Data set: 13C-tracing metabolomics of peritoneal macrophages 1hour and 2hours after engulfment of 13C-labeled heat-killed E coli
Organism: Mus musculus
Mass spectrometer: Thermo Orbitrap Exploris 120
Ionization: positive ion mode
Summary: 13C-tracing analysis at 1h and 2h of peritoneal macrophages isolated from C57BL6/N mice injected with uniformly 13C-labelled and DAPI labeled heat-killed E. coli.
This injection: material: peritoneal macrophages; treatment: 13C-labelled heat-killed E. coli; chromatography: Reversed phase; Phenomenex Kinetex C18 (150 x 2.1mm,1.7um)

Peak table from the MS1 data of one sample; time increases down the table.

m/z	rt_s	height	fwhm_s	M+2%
72.028	33	9.9e5	2	-
156.593	33	9.4e5	2	-
111.010	33	6.5e5	2	-
95.061	33	5.4e5	1	-
92.522	33	4.5e5	2	-
111.550	33	3.4e5	2	-
218.984	33	3.3e5	1	-
103.552	33	3.2e5	2	-
139.527	33	2.6e5	2	-
71.531	33	2.0e5	2	-
170.066	33	1.9e5	2	-
127.003	33	1.8e5	2	-
104.061	33	1.7e5	2	-
149.597	33	1.7e5	2	-
164.067	33	1.6e5	2	-
283.026	33	1.5e5	2	-
215.145	33	1.3e5	2	-
130.522	33	1.3e5	2	-
79.519	33	1.2e5	1	-
70.514	33	1.2e5	2	-
198.940	33	1.1e5	2	-
104.542	33	1.1e5	2	-
286.958	33	1.0e5	2	-
348.981	33	8.6e4	2	-
209.624	33	8.5e4	2	-
114.074	33	8.5e4	2	-
147.573	33	8.1e4	2	-
219.023	33	7.9e4	1	-
140.526	33	7.0e4	1	-
187.056	33	6.6e4	1	-
142.035	33	6.4e4	1	-
211.984	33	5.9e4	2	-
129.020	33	1.1e6	2	-
82.014	33	1.0e6	2	11
257.977	33	9.2e5	2	18
146.030	33	9.0e5	2	19
71.529	33	8.2e5	2	-
141.051	33	7.1e5	2	22
130.086	33	6.6e5	1	-
110.542	33	5.4e5	2	-
124.041	33	5.1e5	2	-
96.553	33	5.1e5	2	-
84.960	33	4.7e5	2	-
333.003	33	4.6e5	2	-
244.947	33	4.0e5	2	17
91.045	33	3.9e5	2	-
82.022	33	3.5e5	2	-
146.165	33	3.3e5	3	-
216.951	33	3.3e5	2	-
80.034	33	2.9e5	1	-
136.008	33	2.9e5	1	-
280.993	33	2.8e5	1	-
97.992	33	2.8e5	2	-
92.043	33	2.6e5	1	-
103.055	33	2.5e5	2	-
168.051	33	2.5e5	2	-
103.051	33	2.4e5	2	-
118.035	33	2.4e5	1	-
234.961	33	2.1e5	2	-
113.084	33	2.1e5	2	-
260.010	33	2.0e5	2	-
216.632	33	2.0e5	2	-
90.028	33	1.7e5	2	-
75.032	33	1.6e5	1	-
185.023	33	1.6e5	2	-
139.018	33	1.6e5	1	-
147.516	33	1.5e5	2	-
339.509	33	1.5e5	2	-
222.152	33	1.4e5	2	-
282.031	33	1.3e5	2	-
162.007	33	1.2e5	1	-
309.975	33	1.2e5	2	-
104.031	33	1.1e5	2	-
284.172	33	1.1e5	2	-
245.995	33	9.4e4	1	-
128.520	33	9.4e4	1	-
335.001	33	9.3e4	1	-
149.953	33	8.6e4	2	-
201.645	33	8.3e4	2	-
353.947	33	8.1e4	2	-
165.051	33	7.9e4	2	-
140.056	33	7.8e4	1	-
119.547	33	7.7e4	2	-
243.922	33	7.3e4	2	-
166.126	33	6.9e4	2	-
184.028	33	6.7e4	1	-
232.928	33	6.4e4	1	-
102.571	34	1.1e6	1	-
88.023	34	8.2e5	2	-
84.038	34	8.2e5	2	-
108.571	34	4.3e5	1	-
111.039	34	3.5e5	2	-
166.114	34	3.1e5	2	-
103.053	34	2.8e5	2	-
92.541	34	2.6e5	2	-
104.560	34	2.6e5	2	-
170.047	34	2.1e5	1	-
205.119	34	1.7e5	2	-
235.000	34	1.7e5	2	-
92.053	34	1.5e5	2	-
104.062	34	1.2e5	2	-
111.558	34	1.1e5	2	-
310.170	34	1.0e5	2	-
81.014	34	6.3e4	1	-
89.108	34	5.7e4	2	-
262.151	34	1.1e6	1	-
122.587	34	1.1e6	2	-
258.145	34	9.9e5	1	-
129.576	34	9.5e5	1	-
243.109	34	9.2e5	1	-
248.160	34	9.2e5	2	-
115.579	34	8.1e5	1	-
275.171	34	7.6e5	2	-
124.584	34	7.4e5	2	-
232.140	34	6.7e5	1	-
131.579	34	6.5e5	1	-
138.089	34	6.2e5	1	-
213.098	34	5.7e5	1	-
261.156	34	5.2e5	2	-
270.120	34	4.2e5	1	-
289.162	34	4.1e5	1	-
129.102	34	2.9e5	2	-
143.579	34	2.6e5	2	-
244.129	34	2.5e5	1	-
82.040	34	2.4e5	2	-
171.149	34	2.2e5	2	-
118.078	34	2.1e5	1	-
267.630	34	2.0e5	1	-
286.151	34	2.0e5	1	-
131.082	34	2.0e5	1	-
272.135	34	2.0e5	1	-
87.081	34	1.9e5	1	-
174.069	34	1.7e5	1	-
122.574	34	1.6e5	1	-
114.559	34	9.5e4	2	-
215.088	34	5.9e5	1	-
115.087	34	5.7e5	2	-
325.161	34	5.2e5	1	-
163.084	34	5.2e5	1	-
257.124	34	4.3e5	1	-
276.167	34	3.7e5	2	-
201.072	34	3.4e5	1	-
163.108	34	3.3e5	1	-
276.155	34	3.0e5	2	-
284.135	34	2.9e5	1	-
122.058	34	2.9e5	1	-
244.166	34	2.8e5	3	-
298.097	34	2.1e5	1	-
138.587	34	1.9e5	1	-
231.065	34	1.8e5	1	-
262.140	34	1.5e5	1	-
113.053	34	1.5e5	1	-
114.061	34	1.5e5	1	-
303.178	34	1.3e5	1	-
138.581	34	1.3e5	1	-
304.162	34	9.1e4	1	-
305.057	34	3.2e5	1	-
123.582	34	2.7e5	2	-
206.955	34	2.0e5	1	-
226.117	34	1.6e5	1	-
170.092	34	1.4e5	2	-
116.574	34	1.2e5	1	-
203.223	34	9.3e4	2	-
204.957	35	1.2e6	1	-
340.932	35	1.2e6	1	-
476.907	35	8.7e5	2	-
544.894	35	7.6e5	1	-
155.079	35	6.8e5	1	-
220.935	35	6.7e5	1	-
612.882	35	6.2e5	1	-
134.069	35	5.9e5	2	-
680.869	35	5.8e5	1	-
748.857	35	4.6e5	1	-
492.883	35	3.5e5	1	-
424.896	35	3.4e5	2	-
425.215	35	3.3e5	2	-
356.910	35	3.2e5	1	-
832.820	35	2.1e5	1	-
463.027	35	9.4e5	1	-
259.064	35	9.1e5	2	-
313.036	35	8.7e5	2	-
531.014	35	8.5e5	1	-
395.039	35	8.3e5	2	-
599.002	35	5.8e5	1	-
666.989	35	5.1e5	1	-
245.048	35	5.1e5	1	-
449.011	35	4.8e5	1	-
516.998	35	4.6e5	1	-
381.023	35	4.6e5	1	-
734.977	35	4.3e5	1	-
584.986	35	4.3e5	1	-
628.858	35	3.1e5	1	-
802.964	35	3.1e5	1	-
652.974	35	3.0e5	1	-
343.026	35	2.9e5	1	-
560.870	35	2.8e5	1	-
161.128	35	2.8e5	2	-
816.845	35	2.5e5	1	-
720.961	35	2.4e5	1	-
696.845	35	2.3e5	1	-
